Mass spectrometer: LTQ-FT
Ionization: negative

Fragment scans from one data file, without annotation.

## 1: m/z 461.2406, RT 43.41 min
High (>30%):
400.3175 444.2401
Mid (5-30%):
235.1541 252.2249 417.4242

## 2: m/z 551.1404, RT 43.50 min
High (>30%):
329.2059 347.1484 397.2192
Mid (5-30%):
371.3203
Low (<5%):
193.0766 261.1463 505.4087

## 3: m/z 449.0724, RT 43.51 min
High (>30%):
316.1143 317.1349
Mid (5-30%):
318.2029

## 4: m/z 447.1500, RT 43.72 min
High (>30%):
249.1252 267.1500 403.2816
Mid (5-30%):
153.1544 385.3093 429.2645

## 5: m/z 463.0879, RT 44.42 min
High (>30%):
300.1832 301.1329

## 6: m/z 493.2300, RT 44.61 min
High (>30%):
330.1382 331.1533

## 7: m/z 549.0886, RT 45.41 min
High (>30%):
505.1992

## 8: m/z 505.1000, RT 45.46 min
High (>30%):
300.1562 301.1497 463.2061
Mid (5-30%):
293.1890 294.2556 457.8836
Low (<5%):
445.2356

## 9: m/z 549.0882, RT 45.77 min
High (>30%):
505.2108

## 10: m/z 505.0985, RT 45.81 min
High (>30%):
300.0718 301.0993 463.1963
Mid (5-30%):
302.1219 464.2557

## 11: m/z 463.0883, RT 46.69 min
High (>30%):
330.1237 331.2148
Low (<5%):
301.2049

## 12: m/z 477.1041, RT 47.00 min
High (>30%):
314.1479 315.1304
Mid (5-30%):
285.1264 300.2051 357.1695 449.2951
Low (<5%):
299.1348

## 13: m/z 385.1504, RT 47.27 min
High (>30%):
179.1626 223.0510
Mid (5-30%):
247.1882 265.0709 325.2344
Low (<5%):
135.1306 295.2105

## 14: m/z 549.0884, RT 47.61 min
High (>30%):
505.2324

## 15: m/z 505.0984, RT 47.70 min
High (>30%):
300.1581 301.1220
Mid (5-30%):
302.1463 463.2078
Low (<5%):
464.3115

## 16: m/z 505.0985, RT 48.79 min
High (>30%):
300.1060 301.0898 463.2000
Mid (5-30%):
302.2122 464.2954

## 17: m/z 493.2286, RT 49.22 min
High (>30%):
448.2732

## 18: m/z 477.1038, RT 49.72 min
High (>30%):
344.1564
Mid (5-30%):
345.1696 387.2110

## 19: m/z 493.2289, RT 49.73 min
High (>30%):
447.2825

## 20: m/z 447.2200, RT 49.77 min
High (>30%):
314.1348 315.2178
Mid (5-30%):
357.2328

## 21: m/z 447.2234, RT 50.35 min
High (>30%):
315.2447
Mid (5-30%):
161.0057

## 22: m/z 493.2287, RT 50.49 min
High (>30%):
447.3094

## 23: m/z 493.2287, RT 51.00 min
High (>30%):
447.2862

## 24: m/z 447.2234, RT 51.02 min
High (>30%):
315.2924
Mid (5-30%):
148.9908 161.0079

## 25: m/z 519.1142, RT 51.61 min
High (>30%):
314.1129 315.1298
Mid (5-30%):
271.2108 285.0748 299.1736 300.1503 357.1423

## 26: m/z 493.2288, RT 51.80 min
High (>30%):
447.2676
Mid (5-30%):
448.2467

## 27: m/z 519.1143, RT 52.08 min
High (>30%):
314.1166 315.1299
Mid (5-30%):
271.1131 285.1320 299.0937 357.1857 459.2871 491.2242
Low (<5%):
286.1114 300.1309 387.2413

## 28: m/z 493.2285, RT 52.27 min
High (>30%):
447.2286

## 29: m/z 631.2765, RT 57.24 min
High (>30%):
508.3220 599.3954 600.3655
Mid (5-30%):
476.3710 509.3965 555.4651 556.5285 613.3209
Low (<5%):
537.4271 581.4774

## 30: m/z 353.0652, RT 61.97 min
High (>30%):
309.1986
Mid (5-30%):
191.0374 281.2286 293.1862 294.1301 325.2451 335.3098 338.1217
Low (<5%):
321.1996

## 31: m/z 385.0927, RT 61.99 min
High (>30%):
353.1771

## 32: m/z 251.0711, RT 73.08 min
High (>30%):
207.0812 208.2096 222.1833 223.1851
Mid (5-30%):
174.1229 177.9567 179.9966 195.0571
Low (<5%):
221.2782

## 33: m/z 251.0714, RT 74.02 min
High (>30%):
207.1411 208.1838 222.1570 223.1095 233.1785
Mid (5-30%):
88.9767 133.0372 141.0390 149.1891 167.0644 178.9395 180.0381 181.1704 195.0782 205.0502 209.1839 214.9237 221.1503 231.9738 236.0704
Low (<5%):
152.8956

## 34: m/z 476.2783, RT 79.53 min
High (>30%):
279.2873

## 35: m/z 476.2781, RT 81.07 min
High (>30%):
279.2882

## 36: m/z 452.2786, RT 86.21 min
High (>30%):
255.2898
